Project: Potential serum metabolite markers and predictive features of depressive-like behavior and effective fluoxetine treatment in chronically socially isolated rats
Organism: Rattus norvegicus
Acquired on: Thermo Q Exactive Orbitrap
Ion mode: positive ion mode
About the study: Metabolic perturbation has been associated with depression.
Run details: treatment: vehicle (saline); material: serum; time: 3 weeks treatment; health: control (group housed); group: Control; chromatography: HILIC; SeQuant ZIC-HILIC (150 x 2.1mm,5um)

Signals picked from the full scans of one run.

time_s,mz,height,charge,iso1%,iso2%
6,67.042,1.2e5,-,-,-
13,74.096,3.2e5,-,-,-
13,105.042,2.4e5,-,-,-
13,84.061,2.1e4,-,-,-
13,87.100,2.1e4,-,-,-
17,84.057,4.6e5,-,-,-
17,105.042,3.6e5,-,-,-
17,368.351,7.9e4,-,-,-
17,83.068,7.7e4,-,-,-
17,60.081,2.4e4,-,-,-
24,83.056,1.2e5,-,-,-
28,79.029,2.6e5,-,-,-
35,61.040,5.2e5,-,-,-
35,82.048,2.4e5,-,-,-
42,83.070,3.3e4,-,-,-
42,81.047,2.8e4,-,-,-
46,183.101,8.0e5,-,-,-
52,367.335,1.7e6,-,-,-
52,447.382,1.1e6,-,-,-
56,119.085,1.4e6,-,-,-
56,445.366,1.0e6,-,-,-
56,301.215,7.6e5,-,-,-
56,175.148,7.0e5,-,-,-
56,211.169,6.7e5,-,-,-
56,121.101,4.6e5,-,-,-
56,123.117,3.9e5,-,-,-
56,135.116,3.8e5,-,-,-
56,133.101,3.8e5,-,-,-
56,128.107,3.6e5,-,-,-
56,109.101,3.6e5,-,-,-
56,584.261,3.3e5,-,-,-
56,238.089,3.3e5,-,-,-
56,132.080,3.0e5,-,-,-
56,149.096,2.7e5,-,-,-
56,147.091,2.5e5,-,-,-
56,165.091,2.5e5,-,-,-
56,152.070,2.2e5,-,-,-
56,846.751,1.8e5,-,-,-
59,183.101,1.5e6,1,10,-
59,207.057,1.1e6,-,-,-
